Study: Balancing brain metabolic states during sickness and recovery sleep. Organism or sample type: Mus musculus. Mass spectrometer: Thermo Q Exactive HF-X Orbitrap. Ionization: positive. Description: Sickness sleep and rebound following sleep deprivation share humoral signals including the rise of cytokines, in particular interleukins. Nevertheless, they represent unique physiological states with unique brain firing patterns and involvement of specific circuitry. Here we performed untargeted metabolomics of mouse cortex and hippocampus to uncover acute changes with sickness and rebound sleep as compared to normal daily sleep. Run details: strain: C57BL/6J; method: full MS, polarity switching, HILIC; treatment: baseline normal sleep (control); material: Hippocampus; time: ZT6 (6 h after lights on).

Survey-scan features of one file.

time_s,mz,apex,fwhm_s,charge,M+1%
305,85.076,7.6e5,5,-,-
305,159.028,6.0e5,16,-,-
305,122.071,4.3e5,5,-,-
305,140.082,3.7e5,12,-,-
306,137.034,3.3e5,22,-,-
307,302.124,2.2e6,15,1,14
307,197.078,4.9e5,16,-,-
307,137.042,2.6e5,20,-,-
308,137.043,4.4e5,11,-,-
309,128.101,1.9e6,7,-,-
309,139.098,3.3e5,16,-,-
309,125.082,2.8e5,9,-,-
309,166.082,2.7e5,14,-,-
310,312.152,4.3e6,14,1,5
310,167.090,3.7e6,9,-,-
310,138.043,8.2e5,19,-,-
310,175.116,6.5e5,17,1,22
310,114.073,6.1e5,17,-,-
312,158.090,4.9e5,16,-,-
312,311.148,3.3e5,15,-,-
313,85.076,9.5e5,6,-,-
313,112.087,8.0e5,5,-,-
313,176.118,7.3e5,14,1,19
313,110.071,6.8e5,5,-,-
313,107.049,3.6e5,19,-,-
313,97.076,3.6e5,11,-,-
313,176.107,3.3e5,11,-,-
313,103.087,3.0e5,11,-,-
314,128.101,2.4e6,11,-,-
314,131.049,3.4e5,15,-,-
315,125.071,4.9e6,9,-,-
315,111.081,3.8e6,15,-,-
315,189.087,2.3e6,7,-,-
315,103.054,1.7e6,17,1,8
315,83.060,1.1e6,49,-,-
315,140.079,7.7e5,14,-,-
315,152.108,5.7e5,14,-,-
315,118.065,4.7e5,23,-,-
315,137.049,3.9e5,7,-,-
315,184.060,3.9e5,25,-,-
315,387.201,3.7e5,16,-,-
315,647.458,3.4e5,49,-,-
315,198.087,3.4e5,32,-,-
315,217.140,2.8e5,10,-,-
315,144.081,2.7e5,20,-,-
315,301.139,2.6e5,16,-,-
317,176.109,6.5e5,16,-,-
317,166.089,3.5e5,11,-,-
317,414.245,2.6e5,19,-,-
318,204.123,3.2e6,7,-,-
318,85.076,9.9e5,5,-,-
318,98.071,9.3e5,5,-,-
318,212.089,4.7e5,10,-,-
318,119.070,2.9e5,17,-,-
320,219.097,4.2e6,26,1,8
320,489.397,3.2e5,53,-,-
321,176.110,4.2e5,11,-,-
322,239.139,4.5e6,16,1,13
322,144.102,9.6e5,23,-,-
322,517.429,5.3e5,82,1,24
322,313.175,4.1e5,126,-,-
322,169.084,3.5e5,15,-,-
323,204.123,5.5e6,5,-,-
323,122.081,1.4e6,16,-,-
325,254.123,4.2e5,27,-,-
325,212.119,4.0e5,18,-,-
325,106.050,2.6e5,23,-,-
326,132.102,2.2e6,31,-,-
326,237.097,8.0e5,27,1,10
327,76.076,2.5e5,20,-,-
329,212.070,4.3e5,13,-,-
329,171.076,2.8e5,35,-,-
330,219.086,1.5e6,28,-,-
330,714.468,3.8e5,96,-,-
331,122.081,1.6e6,9,-,-
331,172.060,5.9e5,31,-,-
332,130.050,4.4e6,30,-,-
332,84.044,8.8e5,27,-,-
333,129.105,3.3e6,8,-,-
335,171.113,5.7e6,52,-,-
335,212.089,5.3e5,20,-,-
335,292.150,3.0e5,26,-,-
337,256.165,2.6e5,128,-,-
338,98.071,6.6e5,5,-,-
338,85.076,6.4e5,6,-,-
338,190.090,5.2e5,32,-,-
338,129.066,2.9e5,34,-,-
339,112.050,1.5e6,7,-,-
339,280.139,4.4e5,13,-,-
340,135.101,2.9e6,25,-,-
341,239.139,4.6e6,83,-,-
341,212.089,6.3e5,17,-,-
341,228.098,3.7e5,11,-,-
341,194.048,3.7e5,19,-,-
341,545.460,3.4e5,68,-,-
342,205.126,3.1e6,9,-,-
342,112.050,1.6e6,9,-,-
342,356.287,2.8e5,47,-,-
343,193.133,5.4e5,201,-,-
343,184.064,2.7e5,17,-,-
347,241.154,1.7e6,101,-,-
347,172.097,4.1e5,131,-,-
348,148.060,1.0e6,45,-,-
349,127.073,7.4e5,15,-,-
350,262.165,2.7e6,18,1,11
350,204.116,6.4e5,20,-,-
351,85.028,9.8e5,11,-,-
354,107.070,6.7e5,432,-,-
355,135.101,2.8e6,5,-,-
355,162.076,2.7e6,6,-,-
355,322.106,1.0e6,20,1,15
355,159.065,3.8e5,167,-,-
356,125.096,3.4e5,264,-,-
357,85.028,2.0e6,6,1,5
357,212.106,2.7e5,10,-,-
357,180.146,2.5e5,20,-,-
358,139.105,5.0e5,18,-,-
358,132.089,4.8e5,15,-,-
359,133.105,4.1e6,11,1,7
359,138.116,3.0e6,14,-,-
359,204.127,1.3e6,6,-,-
359,212.069,7.0e5,19,-,-
359,132.105,4.8e5,9,-,-
359,132.114,4.6e5,18,-,-
360,119.090,3.1e6,17,1,2
360,132.115,4.0e5,19,-,-
360,343.189,3.8e5,15,-,-
360,132.090,3.6e5,17,-,-
360,204.140,3.3e5,7,-,-
360,204.112,3.2e5,6,-,-
360,383.217,3.2e5,56,-,-
360,201.087,2.6e5,25,-,-
360,377.250,2.6e5,18,-,-
360,210.079,2.5e5,38,-,-
362,132.104,1.1e6,8,-,-
362,116.071,9.3e5,16,-,-
362,87.100,4.5e5,12,-,-
362,370.233,2.8e5,18,-,-
363,84.044,9.8e5,17,-,-
363,319.115,3.3e5,25,-,-
364,145.049,1.0e6,15,-,-
364,212.089,9.4e5,37,-,-
364,205.120,7.3e5,15,-,-
365,157.061,2.8e6,25,-,-
365,85.028,2.3e6,8,-,-
365,204.118,1.0e6,15,-,-
365,204.100,9.5e5,18,-,-
365,144.102,7.9e5,16,-,-
365,83.060,7.7e5,7,-,-
365,332.146,4.2e5,25,-,-
365,204.114,4.2e5,12,-,-
365,111.055,3.6e5,35,-,-
365,139.116,3.6e5,8,-,-
366,135.101,2.9e6,11,-,-
366,144.138,3.7e5,16,-,-
367,201.052,3.5e6,7,1,6
367,167.107,3.1e5,69,-,-
367,242.158,2.9e5,72,-,-
367,186.149,2.6e5,104,-,-
367,118.089,2.5e5,12,-,-
368,125.071,3.7e6,23,-,-
368,210.134,2.4e6,126,-,-
368,144.982,1.4e6,86,-,-
368,83.060,8.0e5,9,-,-
368,146.980,6.0e5,85,-,-
368,223.034,5.8e5,28,-,-
368,304.115,3.2e5,10,-,-
368,119.085,3.1e5,68,-,-
369,135.101,2.8e6,8,-,-
372,186.112,3.1e5,16,-,-
375,130.086,8.3e5,27,-,-
376,372.151,2.7e6,15,1,14
376,137.081,1.2e6,5,-,-
376,137.032,9.8e5,11,-,-
376,98.071,8.2e5,5,-,-
376,138.054,4.8e5,6,-,-
376,113.071,4.0e5,7,-,-
376,154.107,3.5e5,7,-,-
376,137.036,2.7e5,11,-,-
376,74.087,2.4e5,14,-,-
377,135.101,2.8e6,8,-,-
377,138.043,1.9e6,14,-,-
377,139.050,1.2e6,24,-,-
377,307.043,9.0e5,12,-,-
377,139.132,4.7e5,8,-,-
377,67.271,3.9e5,12,-,-
377,67.271,2.9e5,14,-,-
377,373.061,2.8e5,12,-,-
378,407.199,2.2e6,11,-,-
378,537.168,2.1e6,10,1,20
378,291.069,1.5e6,14,1,13
378,400.182,1.3e6,12,1,21
378,559.150,5.7e5,9,1,22
378,139.116,4.6e5,9,-,-
378,350.206,3.7e5,14,-,-
378,91.107,3.6e5,15,-,-
378,141.123,3.1e5,10,-,-
378,212.104,2.8e5,7,-,-
378,132.099,2.7e5,10,-,-
378,119.035,2.6e5,14,-,-
